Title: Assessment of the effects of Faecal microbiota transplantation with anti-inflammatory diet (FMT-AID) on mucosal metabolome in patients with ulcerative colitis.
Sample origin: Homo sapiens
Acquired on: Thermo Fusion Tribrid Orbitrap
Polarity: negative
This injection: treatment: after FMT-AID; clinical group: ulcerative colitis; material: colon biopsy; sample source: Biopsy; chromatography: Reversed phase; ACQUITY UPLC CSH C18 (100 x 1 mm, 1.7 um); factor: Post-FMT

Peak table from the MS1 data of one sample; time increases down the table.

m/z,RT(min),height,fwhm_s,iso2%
335.0506,1.44,1.7e5,11,-
152.9960,1.44,1.1e5,46,-
337.0203,1.44,1.0e5,12,-
397.0414,1.44,8.1e4,12,-
168.0184,1.44,6.0e4,11,-
514.0862,1.44,3.5e4,11,-
249.0038,1.44,3.2e4,7,-
421.0068,1.44,2.9e4,27,-
374.9411,1.44,2.9e4,11,-
167.0172,1.44,2.6e4,9,-
388.8933,1.44,2.6e4,12,-
429.0580,1.44,2.3e4,19,-
332.9562,1.44,2.2e4,12,-
224.9802,1.47,1.5e5,11,-
118.9485,1.47,5.8e4,43,-
310.9946,1.47,5.4e4,37,-
216.9194,1.47,5.3e4,55,-
367.0672,1.47,5.2e4,12,-
362.9874,1.47,5.1e4,27,-
197.7953,1.47,4.9e4,41,-
608.1520,1.47,4.1e4,44,-
226.9774,1.47,3.9e4,9,-
195.8263,1.47,3.7e4,11,-
389.8550,1.47,3.0e4,11,-
318.9978,1.47,2.3e4,21,-
322.0191,1.47,2.3e4,9,-
166.0134,1.47,2.2e4,9,-
286.9715,1.50,1.3e5,14,-
233.0086,1.50,5.0e4,7,-
288.9683,1.50,3.8e4,18,-
331.8304,1.50,3.6e4,21,-
329.8335,1.50,3.3e4,16,-
197.8283,1.50,3.2e4,35,-
391.8517,1.50,2.9e4,11,-
195.8309,1.50,2.3e4,27,-
110.8991,1.50,2.3e4,18,-
516.0556,1.50,2.0e4,11,-
136.0283,1.53,2.0e5,12,-
234.9570,1.53,1.9e5,9,-
185.0222,1.53,1.3e5,44,-
92.0255,1.53,9.0e4,12,-
243.0281,1.53,8.6e4,50,-
217.0138,1.53,7.4e4,9,-
164.8381,1.53,6.8e4,16,-
254.1171,1.53,5.5e4,16,-
192.9905,1.53,5.3e4,12,-
295.8737,1.53,4.7e4,11,-
297.8707,1.53,4.7e4,9,-
151.0264,1.53,4.5e4,11,-
428.0395,1.53,4.4e4,23,-
358.0091,1.53,4.2e4,16,-
228.9457,1.53,4.0e4,43,-
181.0370,1.53,3.8e4,11,-
159.8453,1.53,3.8e4,23,-
108.9021,1.53,3.3e4,23,-
295.8534,1.53,2.9e4,12,-
300.0405,1.53,2.8e4,39,-
254.9814,1.53,2.7e4,16,-
80.9168,1.53,2.6e4,37,-
312.9499,1.53,2.5e4,9,-
78.9188,1.53,2.3e4,32,-
200.9240,1.53,2.1e4,9,-
272.9555,1.53,2.0e4,11,-
262.9051,1.53,1.9e4,7,-
197.7404,1.53,1.8e4,12,-
208.8470,1.53,1.6e4,14,-
257.8797,1.53,1.5e4,11,-
138.9334,1.56,1.8e5,14,-
286.9262,1.56,1.8e5,12,-
199.8104,1.56,1.3e5,37,-
226.9499,1.56,1.1e5,18,-
135.0339,1.56,8.6e4,11,-
250.9492,1.56,7.4e4,12,-
146.8670,1.56,7.2e4,18,-
144.8698,1.56,7.0e4,19,-
140.9305,1.56,5.8e4,14,-
252.9464,1.56,5.5e4,12,-
290.9202,1.56,5.3e4,12,-
272.0009,1.56,5.1e4,53,-
135.0352,1.56,4.7e4,7,-
172.8714,1.56,4.2e4,23,-
168.9440,1.56,3.4e4,18,-
305.9027,1.56,3.2e4,7,-
359.8804,1.56,3.1e4,32,-
303.0028,1.56,3.0e4,14,-
404.6562,1.56,2.8e4,18,-
218.0357,1.56,2.7e4,25,-
361.8777,1.56,2.7e4,34,-
236.8880,1.56,2.4e4,9,-
297.0059,1.56,1.6e4,21,-
138.0198,1.56,1.6e4,18,-
288.9232,1.59,1.5e5,12,-
294.0299,1.59,8.1e4,53,-
168.8322,1.59,6.9e4,23,-
195.8233,1.59,4.3e4,27,-
445.9826,1.59,3.8e4,35,-
196.9851,1.59,3.7e4,28,-
198.6357,1.59,3.7e4,19,-
196.6270,1.59,3.4e4,23,-
323.9036,1.59,2.8e4,32,-
195.0012,1.59,2.7e4,21,-
347.0540,1.59,2.3e4,20,-
199.8160,1.59,1.9e4,14,-
166.8352,1.62,1.7e5,16,-
298.9639,1.62,4.7e4,39,-
138.9210,1.62,4.0e4,23,-
211.8745,1.62,3.5e4,28,-
406.0129,1.62,3.4e4,25,-
258.9944,1.62,2.9e4,21,-
148.8640,1.62,2.2e4,11,-
180.8597,1.62,2.1e4,25,-
309.1031,1.62,1.9e4,18,-
302.0559,1.62,1.9e4,14,-
174.8874,1.65,1.4e5,27,-
154.8987,1.65,1.4e5,25,-
404.0158,1.65,1.2e5,23,-
256.9971,1.65,9.7e4,23,-
156.8957,1.65,9.1e4,23,-
243.7559,1.65,7.9e4,34,-
96.9222,1.65,6.5e4,25,-
161.8425,1.65,5.6e4,30,-
310.1030,1.65,4.2e4,12,-
613.1420,1.65,3.6e4,34,-
262.7651,1.65,2.8e4,28,-
245.7530,1.65,2.8e4,23,-
444.0246,1.65,2.7e4,27,-
114.0197,1.65,2.6e4,323,-
508.8960,1.65,2.4e4,16,-
463.8552,1.65,1.7e4,12,-
195.8162,1.68,2.2e5,19,-
241.7585,1.68,1.1e5,34,-
199.8092,1.68,1.0e5,30,-
140.0119,1.68,9.4e4,39,-
239.7610,1.68,6.7e4,30,-
152.8839,1.68,5.3e4,23,-
176.8845,1.68,4.7e4,25,-
156.9161,1.68,3.9e4,25,-
140.9181,1.68,3.0e4,14,-
506.8990,1.68,2.2e4,21,-
213.8715,1.68,2.1e4,16,-
154.8809,1.68,2.1e4,12,-
168.0433,1.68,1.8e4,32,-
177.8602,1.68,1.8e4,18,-
190.8525,1.68,1.7e4,14,-
259.7995,1.68,1.5e4,12,-
157.0508,1.68,1.5e4,14,-
166.8360,1.71,1.6e5,23,-
195.8202,1.71,9.0e4,20,-
134.8972,1.71,4.1e4,9,-
198.6365,1.71,2.9e4,11,-
301.7283,1.71,2.8e4,9,-
317.8824,1.71,2.7e4,16,-
196.6277,1.71,2.6e4,7,-
293.7422,1.71,2.0e4,11,-
212.8779,1.71,1.6e4,9,-
295.7370,1.74,2.0e5,12,-
210.0176,1.74,2.4e4,11,-
201.8708,1.74,2.3e4,23,-
467.7168,1.74,2.0e4,9,-
222.7987,1.74,2.0e4,14,-
447.6737,1.74,1.8e4,7,-
178.8590,1.74,1.6e4,16,-
409.6574,1.77,2.0e5,11,-
443.6796,1.77,1.7e5,11,-
417.6453,1.77,1.4e5,11,-
154.9189,1.77,1.1e5,28,-
437.6887,1.77,1.1e5,11,-
166.0093,1.77,7.9e4,14,-
445.6766,1.77,7.2e4,12,-
416.6096,1.77,7.1e4,9,-
418.6067,1.77,6.8e4,11,-
419.6424,1.77,3.6e4,11,-
434.5805,1.77,2.8e4,12,-
432.5835,1.77,2.6e4,7,-
414.6125,1.77,2.5e4,11,-
469.7144,1.77,2.3e4,7,-
166.9246,1.77,2.3e4,20,-
256.8470,1.77,2.3e4,36,-
382.9857,1.77,2.0e4,9,-
245.9503,1.77,2.0e4,9,-
436.5778,1.77,1.8e4,7,-
126.8812,1.77,1.8e4,14,-
129.8707,1.77,1.2e4,11,-
197.8148,1.80,2.2e5,21,-
216.8543,1.80,7.9e4,30,-
128.0382,1.80,7.8e4,18,-
247.9948,1.80,6.2e4,21,-
221.8255,1.80,5.9e4,23,-
243.7911,1.80,5.7e4,28,-
197.8184,1.80,5.4e4,25,-
420.6036,1.80,4.9e4,9,-
380.9884,1.80,4.0e4,21,-
281.9058,1.80,3.7e4,18,-
188.8568,1.80,3.5e4,25,-
247.9651,1.80,3.3e4,16,-
243.9532,1.80,3.3e4,11,-
223.8224,1.80,3.1e4,23,-
128.8815,1.80,2.8e4,20,-
231.9997,1.80,2.8e4,23,-
89.0261,1.80,2.5e4,44,-
